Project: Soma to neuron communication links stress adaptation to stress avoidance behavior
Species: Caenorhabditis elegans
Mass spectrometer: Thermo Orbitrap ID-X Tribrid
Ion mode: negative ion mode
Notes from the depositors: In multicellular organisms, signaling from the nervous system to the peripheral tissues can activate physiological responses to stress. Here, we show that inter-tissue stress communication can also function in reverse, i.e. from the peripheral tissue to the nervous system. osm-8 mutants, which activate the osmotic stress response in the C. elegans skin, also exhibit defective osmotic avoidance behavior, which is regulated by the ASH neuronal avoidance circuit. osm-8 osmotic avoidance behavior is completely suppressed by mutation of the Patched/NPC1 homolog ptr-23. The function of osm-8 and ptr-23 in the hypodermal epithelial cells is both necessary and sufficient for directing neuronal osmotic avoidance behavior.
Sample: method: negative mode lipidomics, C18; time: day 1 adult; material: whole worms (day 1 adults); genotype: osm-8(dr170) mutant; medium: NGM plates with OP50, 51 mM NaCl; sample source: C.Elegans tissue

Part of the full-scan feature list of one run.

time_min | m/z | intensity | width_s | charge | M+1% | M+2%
12.11 | 603.448 | 7.4e4 | 6 | - | - | -
12.11 | 768.554 | 5.7e4 | 6 | - | - | -
12.13 | 547.239 | 4.1e4 | 27 | - | - | -
12.13 | 317.977 | 4.0e4 | 20 | - | - | -
12.13 | 523.276 | 3.8e4 | 30 | - | - | -
12.16 | 792.575 | 1.8e5 | 9 | 1 | 53 | -
12.16 | 764.523 | 9.4e4 | 11 | 1 | 49 | -
12.16 | 585.485 | 7.6e4 | 8 | - | - | -
12.16 | 513.270 | 3.8e4 | 70 | - | - | -
12.18 | 481.229 | 3.8e4 | 17 | - | - | -
12.21 | 854.590 | 1.1e5 | 12 | 1 | 69 | -
12.21 | 772.549 | 6.6e4 | 24 | - | - | -
12.21 | 756.554 | 4.7e4 | 9 | - | - | -
12.23 | 305.023 | 4.8e4 | 17 | - | - | -
12.26 | 886.578 | 8.5e4 | 9 | - | - | -
12.28 | 796.510 | 1.4e5 | 8 | 1 | 39 | -
12.28 | 700.373 | 7.3e4 | 8 | - | - | -
12.28 | 705.316 | 6.2e4 | 6 | - | - | -
12.31 | 807.549 | 5.0e4 | 9 | - | - | -
12.31 | 455.301 | 4.4e4 | 59 | - | - | -
12.31 | 490.237 | 4.0e4 | 12 | - | - | -
12.31 | 302.169 | 3.8e4 | 23 | - | - | -
12.33 | 892.606 | 8.5e4 | 12 | 1 | 42 | -
12.33 | 1486.084 | 7.2e4 | 6 | 1 | 119 | -
12.33 | 575.343 | 5.4e4 | 75 | - | - | -
12.33 | 427.342 | 4.9e4 | 44 | - | - | -
12.33 | 476.258 | 4.9e4 | 32 | - | - | -
12.33 | 573.328 | 4.7e4 | 24 | - | - | -
12.33 | 405.249 | 4.4e4 | 15 | - | - | -
12.33 | 459.187 | 4.2e4 | 67 | - | - | -
12.33 | 253.181 | 3.6e4 | 53 | - | - | -
12.33 | 381.301 | 3.4e4 | 12 | - | - | -
12.36 | 313.202 | 8.0e4 | 128 | - | - | -
12.36 | 297.207 | 6.5e4 | 33 | - | - | -
12.36 | 353.160 | 5.6e4 | 120 | - | - | -
12.36 | 409.332 | 4.2e4 | 35 | - | - | -
12.36 | 409.296 | 4.1e4 | 26 | - | - | -
12.36 | 520.284 | 3.8e4 | 11 | - | - | -
12.36 | 474.242 | 3.8e4 | 26 | - | - | -
12.36 | 332.179 | 3.4e4 | 26 | - | - | -
